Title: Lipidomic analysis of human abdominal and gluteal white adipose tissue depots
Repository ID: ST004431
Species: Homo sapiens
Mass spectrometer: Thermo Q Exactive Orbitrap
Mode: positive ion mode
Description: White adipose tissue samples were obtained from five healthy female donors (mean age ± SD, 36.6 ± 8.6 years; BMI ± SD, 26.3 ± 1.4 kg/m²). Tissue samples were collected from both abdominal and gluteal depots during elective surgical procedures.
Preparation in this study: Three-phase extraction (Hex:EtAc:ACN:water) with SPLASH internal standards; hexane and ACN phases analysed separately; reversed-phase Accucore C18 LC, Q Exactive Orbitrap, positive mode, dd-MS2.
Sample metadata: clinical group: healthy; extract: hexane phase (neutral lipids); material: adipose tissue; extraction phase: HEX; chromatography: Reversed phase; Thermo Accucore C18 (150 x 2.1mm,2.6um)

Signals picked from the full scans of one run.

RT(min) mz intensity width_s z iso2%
17.19 803.695 2.9e6 42 - -
17.24 769.633 3.1e7 37 1 15
17.24 785.607 5.8e6 37 1 17
17.28 743.617 2.6e7 18 1 13
17.28 895.736 1.5e7 21 1 -
17.28 759.591 4.0e6 21 1 18
17.32 738.662 2.8e8 21 1 14
17.32 890.781 5.1e7 21 1 -
17.32 864.766 1.3e7 42 1 -
17.32 493.426 2.5e6 18 1 -
17.37 790.693 4.5e8 18 1 16
17.37 795.648 3.4e7 29 1 16
17.37 840.708 2.3e7 42 1 -
17.37 826.692 1.1e7 13 1 -
17.37 811.623 7.2e6 26 1 16
17.37 808.703 2.3e6 18 1 27
17.37 465.395 2.2e6 18 1 -
17.41 942.755 3.3e6 34 - -
17.41 834.719 2.7e6 29 1 -
17.41 467.411 2.2e6 18 1 -
17.45 764.678 3.7e8 31 1 15
17.45 712.647 1.2e8 16 1 12
17.45 717.602 8.5e6 16 1 13
17.45 439.379 2.0e6 18 1 -
17.50 816.709 3.3e8 31 1 17
17.50 800.677 4.7e7 13 1 18
17.50 821.664 2.5e7 34 1 -
17.50 837.640 4.7e6 34 1 24
17.50 805.634 2.7e6 10 1 -
17.54 994.331 3.4e6 10 1 89
17.54 829.712 2.7e6 50 - -
17.58 842.724 2.3e8 26 1 -
17.58 847.680 1.9e7 31 1 -
17.58 863.654 4.1e6 29 1 -
17.58 969.776 2.0e6 24 - -
17.63 880.717 2.8e7 10 1 24
17.63 774.662 6.8e6 13 1 -
17.63 904.796 2.7e6 31 1 -
17.63 906.811 2.3e6 26 - -
17.63 863.692 2.2e6 10 1 27
17.63 885.670 2.0e6 10 1 -
17.67 855.728 2.8e6 42 - -
17.71 868.740 2.2e8 39 1 -
17.71 1128.317 2.8e6 10 1 105
17.71 968.772 2.8e6 24 - -
17.71 860.734 2.1e6 47 1 -
17.76 866.725 4.3e7 21 1 -
17.76 918.756 3.9e7 21 1 -
17.76 923.711 3.4e6 23 1 -
17.80 871.682 4.3e6 21 - -
17.80 878.780 2.2e6 37 1 -
17.85 778.694 5.3e7 29 1 -
17.85 892.740 4.6e7 26 1 -
17.85 840.709 3.4e7 13 1 -
17.85 897.695 4.3e6 24 1 -
17.85 845.666 3.7e6 16 1 -
17.89 894.756 1.6e8 39 1 -
17.89 854.725 4.9e6 44 - -
17.89 942.756 3.8e6 10 1 -
17.89 886.748 2.3e6 44 1 -
17.93 752.678 5.3e7 16 1 14
17.93 830.725 3.4e7 31 1 20
17.93 944.771 2.7e7 21 1 -
17.93 899.711 1.7e7 29 1 22
17.93 920.825 1.4e7 21 1 17
17.93 757.633 6.6e6 16 1 12
17.98 804.709 6.2e7 24 1 17
17.98 780.700 8.5e6 29 1 4
17.98 809.665 7.3e6 21 1 16
17.98 783.649 6.8e6 26 1 15
17.98 835.681 4.2e6 23 1 19
17.98 915.685 4.0e6 26 1 -
17.98 949.727 3.2e6 21 1 24
18.02 726.662 1.6e7 16 1 15
18.02 919.816 1.2e7 26 - -
18.02 924.773 4.1e6 21 1 -
18.02 731.618 2.1e6 16 1 -
18.02 884.734 2.0e6 16 1 -
18.06 873.695 2.3e7 34 1 22
18.06 894.808 1.7e7 13 1 18
18.06 889.670 4.8e6 34 1 -
18.06 994.786 3.8e6 13 1 -
18.11 892.797 2.7e7 24 1 -
18.11 856.740 2.5e7 26 1 -
18.11 861.696 2.8e6 16 1 -
18.15 896.763 3.5e7 39 1 17
18.15 918.813 2.0e7 42 - -
18.15 906.755 4.7e6 23 1 -
18.15 926.730 2.7e6 21 1 -
18.19 968.771 9.5e6 13 1 -
18.24 823.679 4.6e7 29 1 18
18.24 839.653 7.5e6 26 1 23
18.24 891.669 3.6e6 18 - -
18.28 880.740 5.7e6 34 1 -
18.28 818.662 4.9e6 31 - -
18.28 866.779 4.6e6 26 1 -
18.28 575.505 3.2e6 13 1 -
18.28 862.749 3.0e6 16 1 -
18.28 932.772 2.1e6 16 1 -
18.32 792.709 8.6e8 29 1 16
18.32 797.664 3.1e7 29 1 16
18.32 547.473 6.7e6 24 1 -
18.32 493.426 4.4e6 21 1 -
18.32 813.639 4.2e6 29 1 -
18.32 932.830 2.2e6 10 1 -
18.37 849.695 3.2e7 37 1 20
18.37 836.736 4.0e6 16 1 -
18.37 865.668 4.0e6 39 1 -
18.41 844.740 1.0e9 37 1 19
18.41 521.458 6.5e6 21 1 -
18.41 519.442 3.9e6 31 1 -
18.41 549.490 3.8e6 13 1 -
18.41 845.676 3.5e6 31 - -
18.46 818.725 1.2e9 29 1 17
18.46 766.694 5.5e8 16 1 15
18.46 771.648 1.5e7 18 1 18
18.46 819.664 3.4e6 29 - -
18.46 573.489 3.3e6 21 1 -
18.46 906.809 3.2e6 13 1 -
18.46 787.624 2.0e6 16 1 -
18.50 818.644 7.8e6 29 1 -
18.50 844.807 3.7e6 26 - -
18.50 577.519 2.3e6 21 1 -
18.54 844.674 4.9e6 34 - -
18.54 545.458 2.1e6 18 1 -
18.59 740.678 1.6e8 16 1 14
18.59 970.787 6.2e6 18 1 -
18.59 745.633 5.7e6 16 1 16
18.59 495.442 4.5e6 13 1 -
18.59 467.411 2.4e6 26 1 -
18.63 870.756 8.9e8 37 1 20
18.63 944.770 6.9e6 13 1 -
18.63 828.709 4.1e6 18 1 -
18.63 871.830 2.9e6 36 - -
18.67 587.555 2.1e6 16 1 -
18.72 914.782 2.1e6 34 1 -
18.76 896.771 8.6e8 18 1 21
18.76 901.726 2.6e7 18 1 23
18.76 917.703 4.7e6 18 1 -
18.76 897.848 2.4e6 16 - -
18.76 845.811 2.1e6 36 - -
18.80 882.755 1.4e7 42 1 -
18.80 951.740 3.6e6 16 1 -
18.85 894.756 1.9e8 13 1 -
18.85 946.787 1.2e8 16 1 -
18.85 754.693 2.2e7 16 1 -
18.85 899.713 7.3e6 13 1 -
18.85 888.767 4.5e6 18 1 -
18.89 875.711 2.8e7 39 1 -
18.89 908.772 1.4e7 34 1 -
18.89 891.688 4.4e6 36 1 -
18.93 806.725 1.9e8 23 1 17
18.93 868.741 8.5e7 13 1 -
18.93 811.681 7.8e6 26 1 19
18.93 870.826 3.3e6 23 - -
18.98 920.771 2.8e8 16 1 -
18.98 925.726 1.0e7 16 1 -
18.98 972.801 7.2e6 23 1 -
18.98 873.695 3.7e6 10 1 -
19.02 832.741 2.5e8 26 1 18
19.02 780.710 1.2e8 18 1 15
19.02 837.695 1.2e7 18 1 17
19.02 785.664 5.9e6 16 1 18
19.06 912.763 2.5e6 13 1 -
19.11 900.792 8.2e6 18 - -
19.11 896.699 2.9e6 10 - -
19.11 896.680 2.9e6 10 - -
19.11 804.780 2.6e6 13 1 36
19.15 858.756 1.6e8 26 1 19
19.15 884.772 8.2e7 18 1 20
19.15 754.694 3.4e7 13 1 15
19.15 863.712 7.7e6 26 1 22
19.15 889.727 3.9e6 16 1 -
19.19 948.802 1.3e8 10 1 24
19.19 927.742 1.3e7 21 1 24
19.19 934.787 1.2e7 13 1 28
19.19 953.756 4.3e6 10 1 35
19.19 920.826 4.0e6 16 - -
19.19 943.709 2.4e6 29 1 -
19.19 922.691 2.3e6 16 - -
19.24 922.787 3.5e8 21 1 23
19.28 851.711 5.5e7 13 1 17
19.28 867.683 6.3e6 13 1 19
19.28 919.698 3.1e6 13 - -
19.32 846.756 2.3e9 31 1 18
19.32 575.505 1.1e7 18 1 10
19.32 547.473 1.0e7 26 1 -
19.32 847.692 7.2e6 16 - -
19.37 829.728 3.2e6 26 - -
19.37 603.535 2.6e6 13 - -
19.41 825.695 2.0e7 18 1 19
19.41 820.822 1.0e7 29 1 -
19.41 820.845 3.2e6 21 - -
19.41 522.462 2.3e6 29 - -
19.41 841.667 2.3e6 18 1 -
19.45 872.771 2.1e9 16 1 20
19.45 820.741 1.5e9 29 1 17
19.50 601.520 4.3e6 21 1 -
19.54 521.458 6.8e6 23 - -
19.54 577.521 2.1e6 37 1 -
